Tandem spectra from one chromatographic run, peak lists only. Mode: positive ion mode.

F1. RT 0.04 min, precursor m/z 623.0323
n,Peak m/z,intensity
1,540.0055,100
2,623.0309,63
3,558.0146,34
4,475.9995,27
5,393.9758,24
6,477.9910,23
7,289.9413,18
8,415.9632,16
9,371.9607,13
10,478.0560,12
11,390.9755,12
12,269.9377,12
13,175.0456,11
14,541.1036,11
15,458.9618,10
16,541.0063,10
17,206.9714,9
18,248.9830,9
19,559.0107,9
20,457.9840,9
21,268.9803,9
22,476.0403,8

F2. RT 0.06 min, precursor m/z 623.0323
n,Peak m/z,intensity
1,623.0314,100
2,540.0057,96
3,393.9698,61
4,558.0128,53
5,413.9765,46
6,477.9897,38
7,455.9900,33
8,352.9435,24
9,475.9981,21
10,227.9599,20
11,310.9127,19
12,353.9584,19
13,400.0285,18
14,479.0110,18
15,542.0099,18
16,396.9453,18
17,395.9764,17
18,538.6883,17
19,189.9711,17
20,250.9874,17
21,266.8766,17
22,415.9725,16

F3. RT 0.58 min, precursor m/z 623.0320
n,Peak m/z,intensity
1,540.0065,100
2,623.0276,58
3,558.0139,55
4,475.9909,26
5,455.9854,22
6,353.9563,18
7,477.9893,17
8,541.0121,16
9,351.9575,15
10,415.9659,14
11,413.9729,14
12,445.0534,13
13,478.7644,13
14,125.9918,12
15,208.9606,12
16,310.9965,12
17,289.9475,11
18,216.0629,11
19,127.0861,11
20,393.9750,10
21,331.9505,9
22,391.9738,8

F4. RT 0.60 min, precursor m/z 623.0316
n,Peak m/z,intensity
1,623.0328,100
2,540.0074,68
3,477.9858,50
4,413.9712,35
5,455.9891,34
6,415.9727,33
7,393.9715,28
8,558.0148,23
9,475.9963,21
10,541.0043,19
11,478.9877,19
12,289.9442,19
13,457.9856,17
14,521.5256,14
15,311.9421,14
16,112.0504,13
17,245.9364,13
18,103.0094,13
19,269.9344,13
20,267.9464,13
21,310.9300,13
22,559.0430,13

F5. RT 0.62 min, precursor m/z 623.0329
n,Peak m/z,intensity
1,540.0026,100
2,623.0300,72
3,477.9879,59
4,393.9722,52
5,558.0180,50
6,413.9705,40
7,415.9777,33
8,475.9921,29
9,395.9594,25
10,289.9421,24
11,331.9531,23
12,351.9579,23
13,455.9819,22
14,352.9491,21
15,269.1283,19
16,287.9548,19
17,541.0193,19
18,125.9865,17
19,457.9810,17
20,309.9565,16
21,63.8891,16
22,271.0197,15

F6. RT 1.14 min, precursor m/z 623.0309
n,Peak m/z,intensity
1,623.0320,100
2,540.0058,78
3,558.0090,45
4,477.9890,36
5,311.9350,22
6,371.9665,22
7,476.0004,21
8,349.9605,20
9,415.9692,20
10,493.9853,18
11,478.9809,17
12,285.9461,17
13,503.1553,16
14,122.9968,16
15,413.9763,15
16,621.1571,15
17,621.2531,15
18,265.9510,15
19,541.0024,14
20,312.9664,14
21,269.9704,14
22,339.2814,14

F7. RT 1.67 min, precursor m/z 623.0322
n,Peak m/z,intensity
1,623.0336,100
2,540.0025,80
3,477.9974,59
4,475.9964,57
5,415.9709,51
6,455.9855,38
7,413.9805,37
8,393.9725,34
9,558.0131,28
10,351.9624,25
11,309.9494,23
12,333.9478,22
13,103.0054,19
14,305.9518,19
15,541.0668,17
16,288.9861,17
17,478.9973,17
18,134.0249,17
19,77.9907,16
20,144.1747,16
21,212.9218,16
22,471.2179,16

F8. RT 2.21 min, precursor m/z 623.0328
n,Peak m/z,intensity
1,623.0365,100
2,540.0029,94
3,558.0093,49
4,475.9963,37
5,477.9873,36
6,455.9853,29
7,413.9768,28
8,393.9673,27
9,353.9557,23
10,457.9842,21
11,351.9591,21
12,541.0106,19
13,291.9320,19
14,349.9723,18
15,227.9296,17
16,588.0659,17
17,621.0195,17
18,331.9533,17
19,336.6608,17
20,429.1862,17
21,116.0325,16
22,332.9472,16

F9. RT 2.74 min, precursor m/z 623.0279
n,Peak m/z,intensity
1,623.0265,100
2,540.0087,51
3,477.9898,34
4,353.9517,24
5,393.9717,24
6,558.0179,17
7,415.9611,17
8,307.8427,16
9,478.9875,16
10,262.1306,15
11,191.9680,15
12,548.0712,15
13,599.4881,15
14,348.4115,14
15,169.9962,14
16,413.9729,14
17,333.9567,14
18,559.0149,14
19,246.1017,13
20,269.9344,13
21,250.9149,13
22,414.9711,13

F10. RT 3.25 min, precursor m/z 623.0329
n,Peak m/z,intensity
1,623.0272,100
2,540.0036,63
3,393.9686,41
4,558.0142,30
5,354.9369,21
6,477.9904,19
7,351.9637,17
8,353.9954,17
9,311.9511,16
10,395.9936,16
11,558.0662,16
12,412.1049,16
13,541.9961,16
14,148.0018,16
15,550.1670,16
16,309.1343,15
17,355.9054,15
18,157.1471,15
19,557.1362,15
20,291.9283,15
21,193.9976,15
22,302.0421,15

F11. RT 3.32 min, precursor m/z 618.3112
n,Peak m/z,intensity
1,558.0150,100
2,351.9590,63
3,477.9918,59
4,393.9717,52
5,514.1207,50
6,86.0960,47
7,227.1037,44
8,215.1000,41
9,159.0919,41
10,273.0789,40
11,360.9524,39
12,85.0900,38
13,210.0945,37
14,263.1390,35
15,391.9629,35
16,505.2398,35
17,271.0919,35
18,274.9512,35
19,332.9295,35
20,353.9546,35
21,207.9793,34
22,230.1177,34

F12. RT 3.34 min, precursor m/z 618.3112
n,Peak m/z,intensity
1,540.0068,100
2,227.1014,63
3,199.1049,58
4,477.9918,47
5,342.1698,43
6,415.9890,36
7,198.8451,32
8,137.0821,27
9,277.1011,27
10,127.0956,26
11,166.0795,26
12,312.8081,26
13,393.9756,26
14,351.9625,25
15,415.9620,25
16,446.1279,25
17,393.8540,23
18,324.1510,23
19,213.0697,22
20,518.7285,22
21,249.1621,22
22,293.1355,22

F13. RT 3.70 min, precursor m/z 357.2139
n,Peak m/z,intensity
1,261.0244,100
2,355.0635,46
3,274.1007,26
4,257.0967,25
5,273.0859,24
6,262.0282,23
7,216.1230,17
8,133.0853,16
9,141.1475,15
10,195.0179,15
11,193.8455,14
12,355.1036,14
13,127.0755,14
14,246.1311,14
15,250.1598,14
16,197.0630,13
17,159.0693,12
18,229.0295,12
19,270.1011,12
20,315.0518,12
21,147.0603,12
22,202.0592,12

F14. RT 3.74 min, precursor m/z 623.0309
n,Peak m/z,intensity
1,623.0326,100
2,540.0035,93
3,475.9962,41
4,558.0237,37
5,393.9709,26
6,455.9863,23
7,477.9903,21
8,602.0107,21
9,358.7166,19
10,412.4243,18
11,415.9714,18
12,468.2929,18
13,269.0927,17
14,554.6155,17
15,116.0738,16
16,352.2030,16
17,263.1202,16
18,482.3078,16
19,248.9772,16
20,311.9406,16
21,292.9151,15
22,537.3145,15

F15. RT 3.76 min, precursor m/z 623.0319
n,Peak m/z,intensity
1,623.0333,100
2,540.0066,73
3,558.0165,43
4,211.1418,30
5,475.9977,27
6,455.9996,27
7,477.9975,26
8,541.0128,24
9,373.9611,22
10,485.9686,21
11,556.2177,17
12,393.9696,17
13,204.9716,17
14,290.9260,17
15,388.1862,17
16,120.0801,16
17,456.9925,16
18,545.3897,16
19,352.9468,15
20,463.7955,15
21,426.9455,15
22,125.9933,15

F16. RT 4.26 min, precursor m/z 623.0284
n,Peak m/z,intensity
1,540.0060,100
2,623.0289,88
3,558.0107,87
4,331.9533,46
5,393.9673,42
6,477.9887,40
7,415.9803,37
8,558.0469,35
9,291.9382,34
10,455.9848,30
11,130.9975,30
12,414.9769,30
13,323.1617,29
14,370.8611,29
15,330.9663,29
16,291.0306,27
17,351.9529,26
18,269.0239,26
19,292.9803,26
20,443.2396,26
21,540.9996,26
22,182.9679,25

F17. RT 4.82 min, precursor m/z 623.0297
n,Peak m/z,intensity
1,540.0072,100
2,623.0315,95
3,477.9846,58
4,558.0206,47
5,475.9869,46
6,254.0130,34
7,270.9214,34
8,115.0496,33
9,393.9702,33
10,379.0595,32
11,175.0007,30
12,227.0870,30
13,154.0994,30
14,247.9259,29
15,508.0938,29
16,206.9654,28
17,269.0335,28
18,309.9736,28
19,395.9631,28
20,353.9626,27
21,455.9915,27
22,399.2097,26

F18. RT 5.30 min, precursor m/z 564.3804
n,Peak m/z,intensity
1,564.3822,100
2,135.1156,31
3,196.8683,31
4,358.8820,29
5,361.0128,29
6,288.8409,29
7,504.2216,29
8,206.0658,29
9,258.9285,28
10,337.2305,28
11,295.9380,28
12,146.0328,27
13,452.1819,27
14,289.2430,26
15,374.9071,26
16,172.0446,26
17,382.6717,25
18,391.0093,25
19,241.1036,25
20,277.9423,25
21,306.1014,25
22,423.1166,25

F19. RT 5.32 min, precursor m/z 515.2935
n,Peak m/z,intensity
1,258.1483,100
2,259.1552,27
3,306.8668,16
4,173.2225,15
5,127.0395,13
6,228.1729,13
7,300.8549,13
8,354.0927,13
9,148.9635,12
10,294.9026,12
11,250.1722,12
12,260.1581,12
13,419.2174,12
14,257.0255,12
15,464.9773,12
16,135.1059,11
17,151.0084,11
18,145.0998,11
19,164.9312,11
20,204.1185,11
21,295.0391,10
22,149.0072,10

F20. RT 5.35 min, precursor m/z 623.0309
n,Peak m/z,intensity
1,540.0021,100
2,623.0317,92
3,415.9711,41
4,475.9944,32
5,413.9752,20
6,455.9865,20
7,331.9542,19
8,309.9491,18
9,558.0196,18
10,351.9521,16
11,393.9714,16
12,477.9907,14
13,550.0317,14
14,366.9932,14
15,457.9866,14
16,111.0049,13
17,287.9460,13
18,321.2456,13
19,360.1556,13
20,392.9745,13
21,531.8580,13
22,343.1955,13

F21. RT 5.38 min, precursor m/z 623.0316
n,Peak m/z,intensity
1,623.0341,100
2,540.0045,60
3,477.9849,45
4,558.0135,32
5,476.0029,24
6,123.0122,18
7,559.0237,18
8,351.9601,17
9,393.9745,16
10,131.0021,16
11,311.0001,16
12,405.2214,16
13,538.0191,15
14,391.9823,14
15,476.9308,14
16,309.9550,14
17,620.4752,14
18,620.8219,14
19,495.0372,14
20,582.8765,14
21,136.0646,13
22,399.1381,13

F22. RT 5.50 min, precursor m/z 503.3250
n,Peak m/z,intensity
1,244.1708,100
2,260.1645,89
3,245.1715,22
4,261.1663,20
5,159.0704,8
6,262.1753,6
7,95.0470,5
8,243.1553,5
9,224.0598,5
10,119.0497,5
11,180.1849,5
12,230.9557,5
13,318.2102,4
14,291.0306,4
15,414.2707,4
16,246.1700,4
17,147.9849,4
18,172.0784,4
19,310.9685,4
20,185.0793,4
21,260.2607,4
22,295.8488,4

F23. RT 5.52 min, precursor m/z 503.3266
n,Peak m/z,intensity
1,244.1702,100
2,260.1658,88
3,261.1671,21
4,245.1739,18
5,242.1566,9
6,262.1789,7
7,116.0476,7
8,197.0692,6
9,162.0642,6
10,99.0436,6
11,221.0352,5
12,228.2810,5
13,172.0732,5
14,410.8914,5
15,156.8134,5
16,369.0222,5
17,221.1121,5
18,164.9287,4
19,223.9915,4
20,371.9109,4
21,402.1303,4
22,243.1605,4

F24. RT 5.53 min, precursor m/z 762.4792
n,Peak m/z,intensity
1,260.1655,100
2,261.1655,46
3,244.1711,43
4,528.9103,11
5,164.9287,10
6,441.1205,9
7,492.8152,9
8,425.1153,9
9,121.0885,9
10,395.0385,9
11,394.8923,8
12,80.9481,8
13,605.0103,8
14,396.0149,8
15,507.0509,8
16,609.1293,8
17,245.1759,8
18,262.1594,7
19,544.8510,7
20,242.9466,7
21,243.2349,7
22,185.0740,7

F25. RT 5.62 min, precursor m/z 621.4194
n,Peak m/z,intensity
1,621.4184,100
2,540.0012,55
3,409.1636,47
4,455.9914,34
5,477.9960,32
6,541.0134,31
7,410.1601,30
8,457.9875,27
9,409.2132,24
10,558.0170,23
11,412.2064,21
12,309.9532,20
13,233.0027,20
14,184.0723,20
15,416.9459,19
16,240.9248,18
17,239.1324,17
18,291.9418,17
19,329.9586,17
20,395.0744,17
21,413.9786,17
22,517.9913,17

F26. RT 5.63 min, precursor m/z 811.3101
n,Peak m/z,intensity
1,425.1372,100
2,426.1423,29
3,427.1354,14
4,410.1727,9
5,409.1625,6
6,541.0394,4
7,587.1081,4
8,427.1894,4
9,423.1875,4
10,626.0640,4
11,426.2231,4
12,564.8066,4
13,685.9428,4
14,549.5013,3
15,429.2242,3
16,402.8166,3
17,564.8633,3
18,424.8617,3
19,676.8519,3
20,707.0367,3
21,513.0897,3
22,680.8554,3

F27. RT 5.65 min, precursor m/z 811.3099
n,Peak m/z,intensity
1,425.1378,100
2,426.1392,17
3,427.1387,16
4,409.1636,6
5,410.1543,4
6,411.3511,3
7,278.1247,3
8,425.8085,3
9,694.9684,3
10,588.7949,3
11,114.0584,3
12,112.0442,3
13,212.0179,3
14,439.7483,3
15,410.1849,2
16,205.8605,2
17,298.1650,2
18,773.0362,2
19,314.1070,2
20,315.1719,2
21,570.0387,2
22,409.0643,2

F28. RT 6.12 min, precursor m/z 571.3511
n,Peak m/z,intensity
1,286.1803,100
2,437.1909,18
3,287.1841,12
4,198.0935,5
5,162.0603,5
6,288.1889,5
7,245.0453,5
8,282.8817,5
9,185.0900,5
10,438.2665,5
11,287.1268,4
12,344.1240,4
13,276.1552,4
14,156.0748,4
15,289.0871,4
16,492.1484,4
17,471.0145,3
18,203.1001,3
19,228.9931,3
20,233.1297,3
21,172.0757,3
22,284.0765,3

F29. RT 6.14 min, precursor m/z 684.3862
n,Peak m/z,intensity
1,270.1848,100
2,271.1887,28
3,268.1687,25
4,437.1911,11
5,438.2011,8
6,270.2269,8
7,269.2258,6
8,419.2455,5
9,583.0294,5
10,260.1674,5
11,183.0672,5
12,61.0471,4
13,269.1783,4
14,279.1561,4
15,183.1425,4
16,353.0570,4
17,524.8896,4
18,270.3000,4
19,194.1109,4
20,357.8691,4
21,273.9661,3
22,271.0554,3

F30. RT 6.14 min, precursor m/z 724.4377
n,Peak m/z,intensity
1,437.1931,100
2,438.1966,43
3,439.2018,12
4,313.0468,9
5,334.0470,9
6,259.0977,9
7,413.1867,9
8,422.2546,9
9,84.0771,9
10,393.3526,9
11,310.2395,8
12,526.9637,8
13,376.9608,8
14,313.3125,8
15,437.2831,8
16,331.2408,8
17,313.1875,7
18,305.1903,7
19,475.0394,7
20,683.4444,7
21,312.1963,7
22,438.4436,7

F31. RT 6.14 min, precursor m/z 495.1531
n,Peak m/z,intensity
1,437.1943,100
2,438.1982,45
3,193.9393,15
4,216.9343,14
5,365.0990,14
6,203.0320,13
7,143.0072,12
8,184.0745,12
9,379.1716,11
10,202.0984,11
11,139.0743,10
12,264.1391,10
13,284.1702,10
14,323.1043,10
15,336.9890,10
16,167.0130,9
17,477.3645,9
18,353.0943,9
19,230.0260,8
20,405.1489,8
21,313.1805,8
22,316.8639,8

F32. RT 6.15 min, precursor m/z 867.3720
n,Peak m/z,intensity
1,453.1672,100
2,454.1689,24
3,437.1896,12
4,209.0496,11
5,455.1737,11
6,569.3877,9
7,337.2811,9
8,435.9357,9
9,603.5159,8
10,414.7318,8
11,438.1980,8
12,439.2016,8
13,451.3405,7
14,794.9360,7
15,379.8301,7
16,808.0483,7
17,244.0537,7
18,308.1563,7
19,469.0192,7
20,565.1172,7
21,605.5378,6
22,629.3447,6

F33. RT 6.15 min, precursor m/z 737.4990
n,Peak m/z,intensity
1,737.4995,100
2,437.1880,43
3,438.1954,29
4,306.2297,11
5,438.2814,11
6,325.1694,10
7,693.0401,10
8,333.9890,9
9,572.9555,9
10,373.7990,9
11,453.1719,9
12,437.2708,9
13,644.0072,9
14,587.3815,9
15,608.0203,9
16,504.7477,8
17,352.9973,8
18,156.9901,8
19,164.9336,8
20,133.0645,8
21,343.8438,7
22,418.9811,7

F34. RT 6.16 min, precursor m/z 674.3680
n,Peak m/z,intensity
1,260.1639,100
2,258.1483,21
3,438.1925,21
4,261.1648,16
5,232.8506,14
6,200.8992,13
7,412.9969,13
8,507.0414,13
9,246.1887,12
10,439.2016,12
11,107.0900,12
12,171.0265,11
13,584.9847,11
14,286.1811,10
15,262.1657,10
16,412.1652,10
17,86.0959,9
18,345.0317,9
19,617.1666,9
20,471.2519,9
21,619.1243,9
22,259.2834,9

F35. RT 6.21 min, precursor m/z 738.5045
n,Peak m/z,intensity
1,437.1906,100
2,738.5109,44
3,438.1962,32
4,439.2001,31
5,324.1410,17
6,123.1158,16
7,545.9276,15
8,156.9503,14
9,303.1244,14
10,365.7947,14
11,335.1891,13
12,453.1500,13
13,321.1886,13
14,582.9818,13
15,277.1572,11
16,295.1859,11
17,196.0768,11
18,438.3982,11
19,646.0151,11
20,506.0976,11
21,532.0690,11
22,410.8790,10

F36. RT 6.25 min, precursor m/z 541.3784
n,Peak m/z,intensity
1,272.2009,100
2,270.1856,74
3,271.1902,18
4,273.2049,13
5,274.2024,2
6,266.1723,1
7,272.7027,1
8,219.9107,1
9,192.7952,1
10,102.9530,1
11,202.1044,1
12,272.0926,1
13,315.0130,1
14,268.9263,1
15,269.1839,1
16,82.9455,1
17,114.8622,1
18,256.1532,1
19,402.8762,1
20,184.0683,1

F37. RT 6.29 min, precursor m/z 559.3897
n,Peak m/z,intensity
1,272.2008,100
2,288.1957,90
3,270.1859,28
4,273.2043,16
5,289.1976,15
6,271.1886,10
7,274.2028,6
8,186.0921,3
9,286.1783,3
10,109.0263,3
11,290.1989,3
12,189.0241,3
13,287.1809,2
14,102.9771,2
15,294.1845,2
16,96.1101,2
17,341.2099,2
18,110.8960,2
19,130.0233,2
20,159.0709,2
21,246.2887,2
22,136.1156,2

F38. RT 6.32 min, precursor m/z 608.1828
n,Peak m/z,intensity
1,367.0361,100
2,608.1793,68
3,349.0225,60
4,507.1291,52
5,403.1577,36
6,368.0365,34
7,437.1440,29
8,260.1658,27
9,503.1806,27
10,422.1809,24
11,562.1796,23
12,504.1831,22
13,421.1695,20
14,305.0391,18
15,463.1616,18
16,491.1588,18
17,317.1651,15
18,322.0422,15
19,507.5702,15
20,505.1849,15
21,100.0213,15
22,419.0914,14

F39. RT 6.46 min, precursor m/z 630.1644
n,Peak m/z,intensity
1,630.1658,100
2,264.0231,16
3,530.2047,14
4,135.0809,14
5,337.1026,13
6,584.1790,13
7,463.1715,12
8,159.0918,12
9,261.0214,12
10,504.1877,12
11,628.3284,12
12,447.4977,11
13,188.9777,11
14,140.0891,11
15,388.1663,11
16,351.1253,11
17,447.2034,11
18,476.2105,10
19,556.8643,10
20,627.1729,10
21,288.1891,10
22,379.2495,10

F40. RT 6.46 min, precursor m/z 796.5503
n,Peak m/z,intensity
1,796.5492,100
2,371.1675,70
3,379.2650,70
4,117.0971,65
5,169.0282,56
6,367.2105,54
7,702.1025,52
8,529.1479,48
9,209.0441,48
10,631.1696,47
11,164.9338,46
12,736.5569,46
13,483.0191,42
14,291.1935,41
15,461.0679,41
16,741.0740,41
17,363.9874,40
18,194.0835,39
19,630.1692,39
20,145.0519,38
21,535.9324,37
22,460.2615,36

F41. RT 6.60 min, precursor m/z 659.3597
n,Peak m/z,intensity
1,659.3608,100
2,367.2444,44
3,315.1036,31
4,503.2502,22
5,489.2275,21
6,415.1974,17
7,358.1889,15
8,557.3329,15
9,513.3083,14
10,333.1140,13
11,490.2540,12
12,297.0876,12
13,260.1675,12
14,231.0318,12
15,510.3276,12
16,493.0926,11
17,634.1911,11
18,198.1196,11
19,242.2961,11
20,357.1889,11
21,253.2131,11
22,437.2209,11

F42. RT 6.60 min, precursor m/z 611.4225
n,Peak m/z,intensity
1,298.2168,100
2,314.2119,91
3,299.2154,30
4,315.2130,20
5,300.2175,19
6,296.2007,18
7,186.0161,16
8,101.1136,15
9,503.9397,15
10,514.1067,13
11,527.2241,13
12,475.0092,12
13,489.1411,12
14,245.1667,12
15,608.1772,12
16,237.0339,11
17,292.9155,11
18,369.0414,11
19,568.0650,11
20,120.0799,10
21,376.8297,10
22,491.1479,10

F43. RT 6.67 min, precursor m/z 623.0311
n,Peak m/z,intensity
1,540.0058,100
2,623.0331,64
3,558.0159,49
4,393.9641,41
5,475.9909,39
6,477.9866,32
7,415.9695,27
8,314.2103,26
9,289.9489,25
10,352.9391,24
11,523.0792,22
12,312.1965,22
13,373.9567,21
14,218.0250,20
15,248.9788,19
16,396.0383,19
17,540.0726,19
18,349.0395,18
19,455.9870,18
20,206.1569,17
21,321.0390,17
22,541.0094,17

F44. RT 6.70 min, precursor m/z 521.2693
n,Peak m/z,intensity
1,351.1387,100
2,379.1700,54
3,233.1106,20
4,205.0779,19
5,380.1831,16
6,123.8535,12
7,121.1081,11
8,136.0563,11
9,206.0913,11
10,173.0968,11
11,272.1399,11
12,193.1291,11
13,187.0710,10
14,83.0486,10
15,478.1860,10
16,126.0533,10
17,132.9889,10
18,478.3338,10
19,244.0880,10
20,352.1486,10
21,184.0719,9
22,431.2066,9

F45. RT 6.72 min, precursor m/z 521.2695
n,Peak m/z,intensity
1,351.1403,100
2,379.1708,31
3,380.1766,31
4,352.1387,25
5,104.9925,23
6,459.2411,23
7,205.0805,22
8,521.2670,16
9,344.9726,15
10,310.1240,15
11,112.1197,15
12,93.0153,14
13,54.9823,14
14,249.1324,13
15,321.2276,13
16,155.0088,12
17,169.0513,12
18,149.0192,12
19,360.1743,12
20,457.0808,11
21,240.0826,11
22,506.3835,11

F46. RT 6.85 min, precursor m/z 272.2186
n,Peak m/z,intensity
1,175.0615,100
2,184.0748,40
3,159.0690,30
4,172.0747,26
5,131.0770,22
6,188.0721,22
7,174.0553,21
8,202.0857,20
9,146.0617,19
10,270.1845,16
11,173.0811,16
12,130.0277,14
13,147.0697,14
14,186.0905,14
15,158.1028,13
16,198.1195,13
17,133.0571,13
18,90.0052,12
19,214.1219,12
20,160.0721,11
21,93.0748,11
22,109.1030,11

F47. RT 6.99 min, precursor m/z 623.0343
n,Peak m/z,intensity
1,623.0300,100
2,540.0083,79
3,393.9697,36
4,477.9925,35
5,289.9362,23
6,413.9677,22
7,475.9908,20
8,415.9773,19
9,351.9600,17
10,267.9034,17
11,269.9332,17
12,493.9982,17
13,287.9460,16
14,620.3156,16
15,290.0005,16
16,329.9978,16
17,239.0828,16
18,558.0212,15
19,327.3562,15
20,312.2246,15
21,478.0470,15
22,310.2047,14

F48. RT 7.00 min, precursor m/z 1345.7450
n,Peak m/z,intensity
1,695.3574,100
2,696.3590,41
3,697.3620,21
4,673.3864,20
5,698.3779,16
6,674.3748,12
7,431.2232,11
8,512.2787,9
9,725.6190,9
10,670.5252,9
11,690.3793,8
12,692.3391,8
13,815.4736,8
14,837.7048,8
15,689.3560,7
16,590.1600,7
17,620.3413,7
18,695.8849,7
19,747.3804,7
20,391.2505,6
21,711.0319,6
22,692.3865,6

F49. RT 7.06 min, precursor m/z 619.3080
n,Peak m/z,intensity
1,540.0110,100
2,477.9928,70
3,619.3144,48
4,455.9884,41
5,558.0338,40
6,289.9432,37
7,111.0406,33
8,394.0084,32
9,475.7552,32
10,267.0876,31
11,197.8876,31
12,388.2917,31
13,393.2546,30
14,288.9962,29
15,123.9953,28
16,320.1885,28
17,349.2914,27
18,458.3360,27
19,290.9290,26
20,420.2765,26
21,287.9260,25
22,413.9715,24

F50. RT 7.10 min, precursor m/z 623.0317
n,Peak m/z,intensity
1,540.0029,100
2,623.0348,100
3,283.0180,71
4,203.0513,65
5,443.2528,63
6,331.9509,50
7,265.0104,43
8,461.2664,40
9,457.9952,36
10,477.9854,35
11,478.9791,35
12,558.0186,34
13,176.9903,33
14,223.2036,31
15,401.2256,31
16,341.0996,31
17,246.9816,31
18,365.1461,31
19,373.9720,31
20,268.9879,30
21,328.1839,30
22,189.0842,29

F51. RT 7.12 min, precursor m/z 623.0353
n,Peak m/z,intensity
1,540.0018,100
2,623.0336,82
3,558.0175,45
4,477.9842,38
5,475.9895,36
6,341.3110,34
7,455.9908,29
8,393.9896,26
9,443.2450,25
10,541.0026,25
11,415.9704,24
12,374.9374,23
13,336.9490,23
14,393.9627,22
15,463.6791,22
16,381.1523,21
17,237.0951,21
18,578.1298,21
19,602.0063,21
20,496.0103,20
21,331.9600,19
22,351.9561,19

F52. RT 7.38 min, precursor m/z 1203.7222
n,Peak m/z,intensity
1,699.3906,100
2,527.3152,37
3,700.3962,33
4,528.3294,23
5,293.1238,16
6,171.1369,11
7,701.4026,11
8,153.1239,11
9,695.4425,8
10,333.0636,8
11,271.1635,8
12,528.4075,8
13,702.4113,8
14,386.3176,7
15,190.1518,7
16,703.3620,7
17,531.3451,7
18,197.1640,7
19,673.3958,6
20,700.5023,6
21,359.2737,6
22,625.4815,6

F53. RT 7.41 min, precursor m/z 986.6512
n,Peak m/z,intensity
1,482.3248,100
2,341.3039,36
3,483.3308,29
4,342.3124,18
5,153.1313,16
6,464.3178,13
7,481.3475,8
8,461.6658,8
9,421.2739,8
10,445.2216,7
11,216.0615,7
12,484.3107,6
13,485.3332,6
14,943.9970,6
15,352.2139,6
16,483.4956,6
17,479.3695,6
18,469.2911,6
19,281.1829,5
20,466.3281,5
21,242.0613,5
22,409.2169,5

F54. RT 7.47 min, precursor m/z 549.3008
n,Peak m/z,intensity
1,379.1693,100
2,233.1137,32
3,104.9904,29
4,381.1738,15
5,549.2989,13
6,380.1754,11
7,104.1057,10
8,287.1565,10
9,267.2204,9
10,377.0998,9
11,341.3096,8
12,149.0155,8
13,217.1423,8
14,452.1812,8
15,234.1142,8
16,335.1779,8
17,235.2896,7
18,294.1620,7
19,351.1395,7
20,158.0603,7
21,146.9830,7
22,352.9711,7

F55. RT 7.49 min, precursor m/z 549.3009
n,Peak m/z,intensity
1,379.1718,100
2,380.1749,17
3,104.9947,13
4,233.1130,13
5,549.2934,8
6,381.1852,7
7,97.0653,7
8,199.1282,6
9,379.2233,6
10,146.9801,5
11,181.1119,5
12,247.2129,5
13,322.2047,5
14,352.9340,5
15,453.3362,5
16,104.1078,5
17,188.9147,5
18,268.3363,5
19,379.2532,5
20,379.6985,5
21,186.9907,4
22,530.2181,4

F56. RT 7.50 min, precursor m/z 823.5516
n,Peak m/z,intensity
1,527.3181,100
2,528.3237,23
3,529.3077,18
4,184.0719,13
5,475.2650,13
6,291.0916,12
7,649.0095,11
8,278.9106,10
9,527.3886,10
10,526.9961,10
11,575.4946,10
12,626.4409,9
13,640.6052,9
14,288.8203,9
15,323.2546,9
16,635.5738,9
17,703.2350,9
18,306.1915,9
19,726.5623,9
20,733.3877,9
21,331.8347,8
22,549.2987,8

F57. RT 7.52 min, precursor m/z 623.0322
n,Peak m/z,intensity
1,540.0051,100
2,623.0334,65
3,475.9946,30
4,185.0171,29
5,332.9387,27
6,477.9823,25
7,133.0623,24
8,130.0527,24
9,291.9298,24
10,171.0109,24
11,455.9797,24
12,550.8852,23
13,121.1037,23
14,167.1750,22
15,323.2530,22
16,248.9693,21
17,331.9597,21
18,375.1801,21
19,415.9795,21
20,333.3028,21
21,402.4370,21
22,388.9497,20

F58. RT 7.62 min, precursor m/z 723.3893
n,Peak m/z,intensity
1,525.2271,100
2,553.2556,21
3,723.3921,20
4,251.0506,18
5,554.2563,14
6,526.2342,12
7,185.0750,12
8,528.2295,12
9,527.2416,11
10,484.3528,11
11,422.3494,11
12,173.1337,10
13,184.0757,10
14,400.6688,9
15,239.0923,9
16,365.0959,9
17,520.5548,9
18,358.2008,9
19,578.5247,9
20,261.1404,9
21,403.2034,9
22,543.2515,9

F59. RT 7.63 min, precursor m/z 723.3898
n,Peak m/z,intensity
1,525.2264,100
2,723.3849,48
3,553.2597,43
4,554.2603,23
5,526.2304,18
6,527.2263,17
7,107.0902,17
8,184.0750,15
9,370.3180,14
10,243.1295,13
11,521.2988,13
12,150.1328,12
13,251.0535,12
14,120.9639,11
15,233.1270,11
16,413.0824,11
17,529.4225,11
18,490.1887,11
19,495.9711,10
20,685.4583,10
21,177.0131,10
22,395.2914,10

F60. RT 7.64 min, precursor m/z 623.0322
n,Peak m/z,intensity
1,623.0317,100
2,540.0049,71
3,558.0189,67
4,393.9640,63
5,181.1602,40
6,619.4341,30
7,125.9962,29
8,414.9793,29
9,477.9917,28
10,331.9559,27
11,352.3035,27
12,111.0480,26
13,209.9476,25
14,153.1303,24
15,619.1344,24
16,161.1040,23
17,251.1228,23
18,319.2292,23
19,395.2835,23
20,416.9416,23
21,265.9486,22
22,352.2699,22

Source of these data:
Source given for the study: Homo sapiens
MS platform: maXis
Preparation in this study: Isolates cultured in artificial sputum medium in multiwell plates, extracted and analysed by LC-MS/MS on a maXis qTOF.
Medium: artificial sputum medium
Material: culture
Project: CF Strains ASM Media
Accession: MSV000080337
